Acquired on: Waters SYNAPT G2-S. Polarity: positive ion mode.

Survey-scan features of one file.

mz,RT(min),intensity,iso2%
636.772,0.90,1.6e3,-
102.948,0.90,1.3e3,-
232.887,0.91,2.4e3,-
478.816,0.91,2.3e3,-
480.298,0.91,1.8e3,-
257.149,0.91,1.6e3,-
197.007,0.91,1.4e3,-
266.884,0.93,1.9e3,-
203.107,0.93,1.6e3,-
149.003,0.93,1.4e3,-
641.590,0.93,1.4e3,-
263.902,0.93,1.3e3,-
302.856,0.95,1.5e3,-
490.318,0.95,1.5e3,-
445.794,0.95,1.5e3,-
219.028,0.95,1.3e3,-
610.808,0.98,2.2e3,-
226.895,0.98,2.1e3,-
392.881,0.98,2.1e3,-
130.033,0.98,1.4e3,-
327.224,1.00,2.1e3,-
453.183,1.00,1.4e3,-
286.916,1.00,1.2e3,-
432.849,1.02,2.0e3,-
678.795,1.02,1.3e3,-
416.374,1.02,1.2e3,-
237.147,1.02,1.2e3,-
432.813,1.03,2.2e3,-
500.800,1.03,1.7e3,-
302.934,1.03,1.6e3,-
351.896,1.03,1.4e3,-
209.928,1.03,1.3e3,-
546.799,1.05,1.8e3,-
476.834,1.05,1.8e3,-
221.117,1.05,1.7e3,-
692.618,1.05,1.7e3,-
244.919,1.05,1.5e3,-
328.890,1.07,2.8e3,-
186.969,1.07,1.6e3,-
349.307,1.07,1.4e3,-
438.829,1.09,2.1e3,-
290.904,1.09,1.4e3,-
304.999,1.09,1.3e3,-
221.153,1.10,1.9e3,-
189.001,1.10,1.8e3,-
264.945,1.10,1.7e3,-
506.780,1.10,1.4e3,-
558.831,1.10,1.4e3,-
149.060,1.10,1.4e3,-
331.846,1.10,1.2e3,-
256.929,1.14,2.6e3,-
477.823,1.14,2.2e3,-
231.049,1.14,1.6e3,-
257.105,1.14,1.6e3,-
522.838,1.14,1.6e3,-
234.961,1.14,1.6e3,-
300.947,1.14,1.6e3,-
362.870,1.16,1.9e3,-
552.815,1.16,1.9e3,-
118.946,1.16,1.7e3,-
444.840,1.16,1.6e3,-
622.844,1.17,1.7e3,-
516.819,1.17,1.6e3,-
478.828,1.17,1.6e3,-
378.841,1.17,1.5e3,-
678.796,1.17,1.4e3,-
297.241,1.17,1.3e3,-
605.453,1.17,1.3e3,-
236.172,1.17,1.2e3,-
368.848,1.19,1.9e3,-
247.929,1.19,1.7e3,-
297.876,1.19,1.7e3,-
411.398,1.19,1.5e3,-
240.875,1.21,2.9e3,-
284.937,1.21,2.3e3,-
150.947,1.21,1.4e3,-
221.163,1.21,1.4e3,-
100.991,1.21,1.3e3,-
334.848,1.22,2.2e3,-
224.928,1.22,1.5e3,-
266.886,1.24,1.8e3,-
421.338,1.24,1.7e3,-
302.935,1.24,1.6e3,-
560.872,1.24,1.4e3,-
233.932,1.24,1.3e3,-
478.808,1.26,2.3e3,-
234.949,1.26,1.8e3,-
272.947,1.26,1.8e3,-
371.292,1.26,1.4e3,-
336.913,1.26,1.4e3,-
263.901,1.26,1.4e3,-
264.929,1.26,1.2e3,-
388.902,1.29,1.7e3,-
415.178,1.29,1.5e3,-
308.910,1.29,1.5e3,-
157.084,1.31,1.6e3,-
206.929,1.31,1.5e3,-
506.817,1.33,1.8e3,-
319.194,1.33,1.8e3,-
446.827,1.34,1.7e3,-
186.969,1.34,1.6e3,-
361.326,1.34,1.3e3,-
448.831,1.36,2.4e3,-
150.965,1.36,2.1e3,-
470.332,1.36,1.6e3,-
415.181,1.36,1.6e3,-
226.896,1.36,1.5e3,-
194.909,1.36,1.5e3,-
351.896,1.36,1.5e3,-
231.252,1.36,1.4e3,-
213.146,1.36,1.4e3,-
158.017,1.36,1.3e3,-
130.032,1.38,1.7e3,-
161.011,1.38,1.6e3,-
343.131,1.38,1.5e3,-
244.919,1.40,2.0e3,-
219.027,1.40,1.4e3,-
300.947,1.40,1.3e3,-
234.927,1.41,2.0e3,-
555.369,1.41,1.8e3,-
149.002,1.41,1.2e3,-
328.897,1.45,2.7e3,-
298.909,1.45,1.7e3,-
476.832,1.45,1.5e3,-
286.915,1.45,1.4e3,-
430.852,1.45,1.4e3,-
217.069,1.45,1.3e3,-
359.242,1.47,2.0e3,-
252.952,1.47,1.8e3,-
302.855,1.47,1.7e3,-
246.905,1.47,1.6e3,-
445.796,1.47,1.4e3,-
348.859,1.48,2.8e3,-
478.817,1.48,2.7e3,-
552.816,1.48,1.9e3,-
246.921,1.48,1.7e3,-
265.253,1.48,1.5e3,-
172.952,1.48,1.4e3,-
230.145,1.48,1.3e3,-
297.876,1.50,1.5e3,-
506.778,1.50,1.5e3,-
471.288,1.50,1.4e3,-
226.966,1.50,1.1e3,-
240.886,1.52,2.8e3,-
238.885,1.52,1.7e3,-
264.945,1.52,1.7e3,-
368.850,1.52,1.5e3,-
257.103,1.52,1.3e3,-
162.970,1.52,1.1e3,-
327.224,1.53,1.5e3,-
272.948,1.55,1.9e3,-
626.780,1.55,1.8e3,-
191.942,1.55,1.7e3,-
231.049,1.55,1.6e3,-
421.337,1.57,1.7e3,-
432.810,1.57,1.6e3,-
332.852,1.57,1.5e3,-
378.857,1.60,2.0e3,-
154.996,1.60,2.0e3,-
282.204,1.60,1.6e3,-
348.865,1.62,2.1e3,-
453.369,1.62,2.0e3,-
274.899,1.62,1.5e3,-
173.006,1.62,1.4e3,-
150.947,1.62,1.3e3,-
448.828,1.64,2.8e3,-
432.850,1.64,2.1e3,-
290.903,1.64,1.6e3,-
307.192,1.64,1.6e3,-
470.332,1.64,1.5e3,-
221.153,1.64,1.5e3,-
551.631,1.64,1.4e3,-
411.398,1.64,1.3e3,-
610.807,1.65,2.0e3,-
402.902,1.65,1.6e3,-
685.433,1.65,1.6e3,-
305.109,1.67,1.3e3,-
283.909,1.69,1.7e3,-
331.846,1.69,1.5e3,-
415.179,1.69,1.4e3,-
140.918,1.71,1.9e3,-
265.252,1.71,1.4e3,-
195.088,1.71,1.2e3,-
430.855,1.72,1.8e3,-
464.807,1.72,1.7e3,-
320.865,1.72,1.2e3,-
234.949,1.76,2.3e3,-
240.875,1.76,2.2e3,-
402.836,1.76,1.5e3,-
272.915,1.76,1.5e3,-
440.870,1.76,1.3e3,-
224.928,1.78,1.4e3,-
205.068,1.78,1.3e3,-
337.075,1.78,1.2e3,-
589.479,1.79,1.4e3,-
274.896,1.79,1.4e3,-
478.811,1.81,2.7e3,-
246.921,1.83,1.9e3,-
348.868,1.83,1.9e3,-
118.947,1.83,1.4e3,-
279.159,1.84,1.7e3,-
193.122,1.84,1.6e3,-
194.909,1.84,1.5e3,-
528.855,1.86,1.4e3,-
626.779,1.86,1.4e3,-
393.298,1.88,1.6e3,-
304.999,1.88,1.4e3,-
577.481,1.91,1.4e3,-
380.872,1.93,1.5e3,-
